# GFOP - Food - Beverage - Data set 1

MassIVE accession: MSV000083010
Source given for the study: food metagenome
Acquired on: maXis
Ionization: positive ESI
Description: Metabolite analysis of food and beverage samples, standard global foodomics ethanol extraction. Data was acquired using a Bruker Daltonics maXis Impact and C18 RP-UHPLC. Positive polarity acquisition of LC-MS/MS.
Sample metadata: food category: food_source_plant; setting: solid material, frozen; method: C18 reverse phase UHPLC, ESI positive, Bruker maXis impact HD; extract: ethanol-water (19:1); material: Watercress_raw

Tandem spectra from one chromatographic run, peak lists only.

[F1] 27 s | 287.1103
70.0639:3% 98.9747:5% 102.9691:3% 112.0782:8%
116.9828:4% 124.0398:26% 130.0854:3% 158.9968:7%
160.9984:4% 161.0432:3% 177.0069:12% 179.0061:3%
181.0020:3% 287.1102:100%

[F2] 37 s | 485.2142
70.0637:5% 112.0759:53% 113.0774:5% 116.0695:12%
120.0789:8% 140.0738:14% 158.0803:100% 159.0837:10%
166.0845:12%

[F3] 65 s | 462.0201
98.9750:39% 105.0678:13% 116.9859:28% 134.9985:18%
158.9958:48% 174.9754:12% 177.0079:67% 182.0623:11%
188.0366:14% 192.9827:13% 206.0493:44% 237.0287:15%
238.0186:15% 246.0441:37% 264.0536:100% 265.0565:17%
280.0316:18% 282.0631:29% 298.0425:10% 332.9625:17%
335.9851:9% 350.9706:14%

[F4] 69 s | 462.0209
98.9760:46% 116.9857:29% 134.9972:13% 158.9980:54%
174.9734:14% 177.0071:51% 192.9843:21% 195.0186:13%
206.0499:44% 219.0183:14% 237.0266:10% 238.0256:10%
246.0458:36% 264.0561:100% 265.0589:13% 271.0161:10%
280.0320:20% 282.0672:46% 332.9656:18% 350.9750:14%
366.0934:12% 462.0229:12%

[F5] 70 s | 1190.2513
145.0497:3% 182.0639:100% 183.0667:10% 184.0610:4%
344.1161:15% 345.1196:3% 424.0732:9%

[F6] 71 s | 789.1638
182.0639:10% 185.0414:9% 204.0451:4% 366.0990:100%
367.1011:19% 368.0988:6%

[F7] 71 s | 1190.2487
130.0652:2% 145.0491:2% 182.0635:100% 183.0663:11%
184.0607:4% 344.1165:15% 345.1206:3% 424.0733:9%

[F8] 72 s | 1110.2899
130.0651:2% 145.0489:3% 182.0638:100% 183.0666:10%
184.0607:5% 344.1161:15% 345.1234:3%

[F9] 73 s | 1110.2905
105.0711:2% 130.0659:2% 145.0495:4% 182.0637:100%
183.0667:12% 184.0602:5% 344.1170:12% 345.1209:2%

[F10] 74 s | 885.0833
182.0628:3% 280.0355:2% 316.9860:11% 317.9832:2%
322.0439:3% 334.9951:6% 335.9883:2% 366.0993:11%
382.0686:5% 400.0744:5% 416.0565:3% 462.0211:100%
463.0247:16% 464.0190:9% 480.0304:12% 481.0353:2%
624.0740:14% 625.0769:5% 626.0759:2% 805.1301:9%
806.1392:3% 807.1281:3%

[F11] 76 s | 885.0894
182.0639:4% 264.0567:2% 280.0327:4% 316.9849:11%
322.0409:3% 332.9637:2% 334.9979:5% 335.9896:3%
366.0976:12% 382.0654:6% 400.0727:8% 416.0559:4%
462.0205:100% 463.0234:20% 464.0176:13% 480.0322:13%
624.0723:18% 625.0753:5% 626.0646:2% 805.1286:8%
806.1321:3% 807.1229:2%

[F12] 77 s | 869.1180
182.0631:15% 183.0676:2% 185.0420:10% 204.0470:4%
366.0986:100% 367.1020:19% 368.0978:5% 462.0181:3%

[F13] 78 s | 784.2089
130.0663:2% 145.0486:4% 182.0632:98% 183.0668:12%
184.0633:5% 185.0401:6% 204.0453:5% 344.1130:8%
366.0111:2% 366.0977:100% 367.1027:10%

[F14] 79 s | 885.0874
182.0642:6% 203.1049:3% 295.0177:3% 316.9835:12%
322.0432:3% 332.9637:3% 334.9955:7% 350.9702:3%
366.0992:14% 382.0642:6% 400.0728:6% 462.0200:100%
463.0225:17% 464.0169:13% 465.0165:3% 480.0291:16%
481.0327:5% 624.0719:17% 625.0825:6% 626.0682:5%
805.1315:8% 806.1213:4%

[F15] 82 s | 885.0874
182.0639:4% 264.0546:2% 280.0293:3% 316.9879:8%
334.9950:7% 335.9899:3% 366.0994:14% 366.9728:2%
382.0654:5% 400.0736:8% 416.0508:4% 462.0199:100%
463.0222:21% 464.0182:13% 465.0225:3% 480.0310:15%
481.0320:4% 624.0729:20% 625.0754:5% 626.0706:3%
805.1255:11% 806.1265:3%

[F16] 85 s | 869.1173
182.0638:14% 183.0670:3% 185.0421:10% 204.0457:5%
366.0991:100% 367.1005:17% 368.0989:6% 462.0209:4%

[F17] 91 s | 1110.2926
145.0495:4% 182.0639:100% 183.0663:11% 184.0616:4%
344.1173:12% 345.1176:3%

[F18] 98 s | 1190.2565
145.0491:3% 182.0635:100% 183.0674:11% 184.0610:3%
344.1171:17% 345.1185:3% 424.0735:10%

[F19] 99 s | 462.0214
98.9762:46% 116.9871:24% 134.9956:13% 158.9959:52%
174.9742:9% 177.0071:52% 188.0396:23% 192.9843:16%
195.0155:11% 206.0463:26% 219.0196:12% 237.0294:10%
238.0240:14% 240.0554:8% 246.0473:24% 264.0541:100%
265.0544:17% 280.0318:21% 282.0650:27% 332.9616:20%
350.9718:13% 366.0981:19%

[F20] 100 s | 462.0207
98.9750:54% 116.9865:35% 134.9957:24% 158.9973:61%
177.0069:66% 188.0375:24% 192.9850:25% 195.0172:14%
206.0507:42% 230.0488:12% 237.0287:16% 240.0624:11%
246.0448:27% 264.0554:100% 265.0581:18% 271.0181:12%
280.0321:33% 282.0624:35% 298.0427:11% 332.9641:26%
350.9717:14% 366.1035:15%

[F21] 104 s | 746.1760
182.0648:6% 185.0408:6% 204.0457:3% 323.1103:100%
324.1129:13% 366.0982:47% 367.1022:10% 368.0934:4%

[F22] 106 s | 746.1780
182.0647:6% 185.0393:4% 204.0439:3% 323.1109:100%
324.1129:18% 366.0993:51% 367.1012:12% 368.0964:5%

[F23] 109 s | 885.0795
182.0646:14% 264.0526:3% 298.0409:4% 316.9859:9%
322.0463:4% 332.9613:4% 334.9970:4% 335.9891:3%
366.0981:35% 367.1011:6% 382.0731:6% 400.0725:7%
462.0216:100% 463.0235:15% 464.0239:8% 468.0413:5%
480.0334:14% 482.0327:3% 624.0705:15% 625.0766:5%
805.1315:9% 806.1368:3%

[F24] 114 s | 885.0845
182.0628:10% 316.9872:9% 317.9779:4% 334.9970:5%
344.1155:4% 366.0995:44% 367.1038:5% 382.0621:3%
400.0776:6% 416.0497:4% 461.9527:4% 462.0225:100%
463.0261:18% 464.0185:10% 465.0239:4% 468.0407:6%
480.0301:16% 624.0739:22% 625.0823:5% 805.1272:7%
806.1384:4% 807.1243:3%

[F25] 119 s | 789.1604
182.0626:13% 183.0645:4% 185.0431:10% 204.0459:9%
219.0250:3% 366.0984:100% 367.1028:19% 368.0993:7%
462.0215:4% 463.0248:3%

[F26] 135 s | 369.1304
147.0552:67% 148.0565:8% 152.0719:4% 161.0714:3%
162.0578:3% 163.0479:4% 164.0591:49% 175.0514:18%
176.0705:3% 178.0738:9% 179.0818:100% 180.0823:11%
189.0647:9% 191.0787:3% 204.0645:10% 207.0758:53%
208.0769:5% 257.0907:4%

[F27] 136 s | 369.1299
147.0559:57% 148.0399:4% 148.0603:7% 152.0704:4%
162.0548:3% 163.0490:9% 164.0585:41% 165.0594:5%
175.0508:15% 176.0545:2% 178.0737:10% 179.0818:100%
180.0843:8% 189.0664:3% 204.0665:9% 206.0671:2%
207.0761:51% 208.0791:6%

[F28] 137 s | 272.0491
169.0717:5% 182.0713:6% 186.0681:7% 200.0303:10%
201.0288:8% 226.0426:87% 227.0451:17% 228.0433:6%
244.0558:20% 266.0184:5% 272.0491:100%

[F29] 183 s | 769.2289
124.0368:6% 134.0598:4% 145.0471:4% 160.0414:4%
250.0700:9% 268.0824:23% 269.0868:5% 383.1202:3%
395.1290:21% 396.1406:7% 401.1355:20% 402.1372:7%
411.0863:3% 411.1296:8% 427.1145:100% 428.1168:22%
429.1252:7% 445.1229:79% 446.1301:23%

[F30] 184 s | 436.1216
135.0613:3% 180.0639:17% 181.0676:3% 252.0828:2%
282.0898:3% 324.1049:68% 325.1062:11% 326.1078:4%
436.1213:100%

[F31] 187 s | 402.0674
118.0644:3% 119.0488:10% 146.0598:61% 147.0621:8%
151.0222:3% 164.0305:3% 178.0331:54% 179.0344:4%
180.0269:3% 190.0364:3% 193.0187:8% 222.0050:100%
223.0114:20% 223.9972:5% 224.9927:50% 225.9952:6%
226.9925:3% 240.0146:75% 241.0209:8% 242.0118:9%
402.0668:8%

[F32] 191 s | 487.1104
116.9877:7% 158.9941:9% 177.0071:13% 182.0382:10%
191.0402:30% 200.0410:8% 201.0075:7% 219.0198:21%
237.0252:12% 254.0557:8% 256.0460:12% 261.0229:12%
263.0612:49% 274.0626:7% 279.0440:10% 303.0501:100%
304.0532:15% 305.0590:8% 309.0529:11% 363.0598:11%
381.0693:15% 414.0866:12%

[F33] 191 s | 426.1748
150.0779:2% 180.0647:4% 269.1008:1% 282.0953:1%
287.1075:1% 340.1011:30% 341.1040:4% 342.1128:2%
426.1742:100%

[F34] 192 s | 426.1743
150.0778:1% 180.0645:6% 282.0973:2% 324.1052:1%
340.0266:1% 340.1010:32% 341.1037:5% 342.1138:3%
426.1746:100%

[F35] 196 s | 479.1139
155.0258:7% 177.0054:13% 182.0340:10% 191.0395:43%
192.0429:7% 200.0430:9% 201.0056:12% 219.0185:19%
237.0301:8% 254.0531:5% 261.0264:8% 263.0610:60%
279.0377:13% 287.0547:100% 288.0598:18% 291.0445:6%
309.0515:10% 321.0482:8% 361.0219:7% 363.0631:12%
381.0715:18% 406.0870:10%

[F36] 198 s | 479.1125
119.0519:6% 145.0498:7% 147.0448:6% 161.0611:16%
230.1158:5% 232.0701:22% 237.0309:6% 249.1093:100%
250.1130:81% 251.1188:22% 263.0585:9% 287.0522:17%
437.1433:17%

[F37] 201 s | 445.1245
72.0804:2% 106.0286:12% 112.0752:5% 124.0388:22%
132.0460:3% 134.0608:40% 135.0625:2% 147.0445:4%
160.0389:100% 161.0427:12% 166.0477:2% 176.0690:3%
178.0507:12% 250.0742:9% 265.0776:3% 268.0815:23%
269.0829:4% 283.0861:12% 301.0959:5% 427.1140:51%
428.1166:10% 443.1896:3%

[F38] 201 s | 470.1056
70.0656:2% 147.0447:9% 147.0672:3% 162.0378:100%
163.0388:13% 164.0343:3% 183.1492:8% 187.1423:2%
211.1427:4% 212.1490:3% 249.1098:14% 260.1600:3%
283.0825:2% 333.1491:2% 357.2187:4%

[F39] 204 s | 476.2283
112.0755:5% 140.0731:3% 145.0286:4% 158.0834:2%
177.0558:12% 206.0592:2% 221.0812:100% 222.0844:15%
303.0416:2% 307.1198:3% 417.1519:7% 418.1571:3%
476.2263:2%

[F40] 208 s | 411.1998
145.0258:4% 177.0497:4% 183.1489:4% 184.0719:4%
203.0573:5% 249.0750:3% 349.1665:4% 409.1079:11%
409.1831:10% 411.1997:100%

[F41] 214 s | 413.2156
119.0497:4% 175.0392:10% 177.0464:4% 207.0668:8%
230.1503:3% 411.1998:45% 413.2159:100%

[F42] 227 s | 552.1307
137.0590:23% 147.0441:100% 173.0364:10% 177.0553:15%
181.0880:10% 182.0349:26% 212.0444:15% 219.0152:11%
237.0280:17% 245.0482:12% 249.0768:23% 254.0547:54%
264.0528:12% 279.0398:13% 287.0560:48% 295.0465:12%
303.0496:21% 336.0787:58% 337.1041:16% 363.0624:14%
381.0710:47% 525.1141:12%

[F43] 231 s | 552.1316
147.0445:100% 148.0479:12% 173.0292:9% 182.0350:12%
201.0079:6% 219.0175:9% 237.0293:10% 249.0761:18%
254.0542:25% 255.0498:6% 287.0561:49% 288.0605:12%
295.0494:6% 305.0305:8% 309.0976:8% 317.0355:9%
325.0598:7% 336.0786:52% 363.0609:17% 381.0714:48%
382.0728:9% 479.1037:17%

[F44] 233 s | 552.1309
97.0250:9% 147.0444:100% 147.0758:8% 148.0455:9%
177.0554:17% 201.0050:7% 219.0166:10% 229.1527:12%
249.0751:22% 254.0544:16% 279.0322:7% 281.0368:7%
287.0554:86% 288.0583:10% 305.0417:8% 336.0782:59%
361.0238:9% 363.0569:16% 365.0521:10% 381.0692:48%
479.1057:9% 511.1726:8%

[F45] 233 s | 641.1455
145.0285:8% 147.0443:44% 163.0393:67% 164.0426:9%
177.0538:13% 178.0550:8% 249.0785:8% 303.0499:25%
304.0497:8% 309.0988:9% 315.1342:100% 316.1398:77%
317.1386:16% 335.0695:9% 381.0739:8% 417.0966:57%
418.1017:9% 525.0933:8% 543.1074:10% 568.1157:42%
568.6202:25% 569.1124:12%

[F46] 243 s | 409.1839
177.0540:5% 247.1334:7% 409.1842:100%

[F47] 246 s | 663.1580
147.0432:18% 175.0391:19% 177.0537:64% 178.0554:10%
207.0656:100% 208.0718:9% 279.0855:8% 285.0633:8%
287.0525:14% 303.0515:28% 309.0940:8% 317.0313:8%
339.1104:7% 365.0599:7% 395.0551:7% 398.0745:6%
439.1083:73% 440.1070:10% 557.1208:8% 590.1302:52%
590.6359:37% 622.0281:50%

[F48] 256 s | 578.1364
151.0749:2% 239.0075:4% 254.0313:100% 255.0332:12%
256.0269:11% 331.1511:3% 578.1375:8%

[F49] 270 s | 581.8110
70.0662:11% 136.0765:30% 183.1499:6% 203.1026:100%
204.1066:10% 211.1450:24% 212.1041:31% 279.0384:5%
309.1606:5% 325.1886:12% 353.0933:6% 374.2078:14%
394.2504:8% 405.2131:5% 419.2176:19% 419.7222:6%
422.2411:20% 507.3258:7% 509.2770:5% 535.3226:12%
536.3268:5% 537.2745:5%

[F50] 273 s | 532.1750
85.0284:9% 127.0378:4% 132.0435:4% 145.0522:4%
149.0713:9% 162.0433:4% 165.1277:4% 166.0708:4%
177.0658:67% 178.0689:10% 191.1446:24% 194.0274:100%
195.0291:12% 205.0607:36% 206.0643:9% 209.1575:4%
211.0526:5% 239.0497:10% 284.0420:26% 285.0483:5%
325.1034:16% 370.1236:9%

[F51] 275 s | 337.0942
89.0383:2% 117.0332:21% 118.0360:2% 145.0285:91%
146.0317:7% 149.0596:23% 177.0546:100% 178.0585:9%

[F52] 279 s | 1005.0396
127.0389:8% 145.0491:19% 163.0600:14% 215.1812:14%
231.0503:7% 233.1911:7% 325.1134:10% 363.3055:9%
381.3174:14% 403.3363:8% 421.3468:66% 422.3501:20%
439.3582:100% 440.3611:33% 441.3655:9% 457.3675:30%
458.3719:8% 601.4111:13% 619.4218:14% 629.3679:15%
669.4000:16% 687.4113:17%

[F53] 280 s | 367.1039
91.0552:9% 119.0478:22% 147.0444:48% 148.0482:8%
149.0259:2% 157.0348:4% 164.0486:2% 175.0395:100%
176.0433:16% 177.0547:5% 179.0718:10% 180.0807:3%
192.0411:3% 207.0662:79% 208.0704:12% 228.0886:2%

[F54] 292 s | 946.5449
145.0497:23% 163.0599:18% 189.1643:5% 191.1796:5%
203.1798:9% 207.1739:8% 215.1800:15% 217.1959:6%
233.1903:12% 325.1122:12% 405.3519:20% 406.3561:5%
407.3663:8% 423.3625:100% 424.3661:32% 425.3744:8%
441.3735:75% 442.3770:25% 585.4141:14% 586.4169:6%
603.4261:21% 604.4314:6%

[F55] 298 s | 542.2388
95.0834:9% 107.0852:10% 109.1027:11% 121.1029:7%
145.1025:10% 149.1309:11% 175.1503:18% 177.1644:10%
189.1628:18% 191.0401:10% 203.1779:17% 219.0197:18%
237.0268:18% 261.0295:18% 279.0397:100% 280.0399:9%
321.0511:31% 363.0616:10% 381.0752:9% 396.2147:11%
423.0819:8% 465.0942:12%

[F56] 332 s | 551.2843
184.0741:12% 504.2085:5% 551.2831:100%

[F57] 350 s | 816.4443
145.0486:20% 149.1313:9% 163.0602:11% 177.1661:9%
189.1639:12% 201.1608:9% 203.1803:12% 207.1708:12%
215.1790:10% 221.1891:12% 344.0873:40% 353.0901:14%
391.3374:8% 409.3504:18% 437.3424:63% 438.3466:26%
455.3536:38% 456.3696:9% 580.2609:30% 580.7679:22%
589.2646:8% 816.4407:100%

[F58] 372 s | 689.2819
657.2569:11% 658.2642:14% 659.2634:11% 660.2709:5%
671.2768:7% 672.2729:4% 673.2604:3% 689.2843:100%

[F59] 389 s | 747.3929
281.1727:3% 333.2101:3% 437.1762:5% 551.2895:3%
745.3813:3% 747.3924:100%

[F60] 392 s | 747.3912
133.1024:2% 281.1270:2% 337.1075:2% 437.1844:7%
438.1900:3% 465.2157:2% 523.2521:3% 551.3037:1%
635.3044:1% 745.3721:5% 747.3939:100%

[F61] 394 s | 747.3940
337.1001:3% 437.1837:7% 465.2029:3% 523.2519:5%
689.3582:3% 744.3668:4% 745.3719:5% 747.3964:100%

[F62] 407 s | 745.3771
201.1662:1% 331.1903:2% 437.1775:15% 438.1849:3%
549.2678:3% 550.2723:1% 667.2769:2% 745.3758:100%

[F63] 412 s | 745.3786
215.1821:1% 243.0866:2% 331.1898:2% 437.1860:4%
465.2150:3% 466.2163:2% 521.2369:7% 583.3408:2%
745.3789:100%
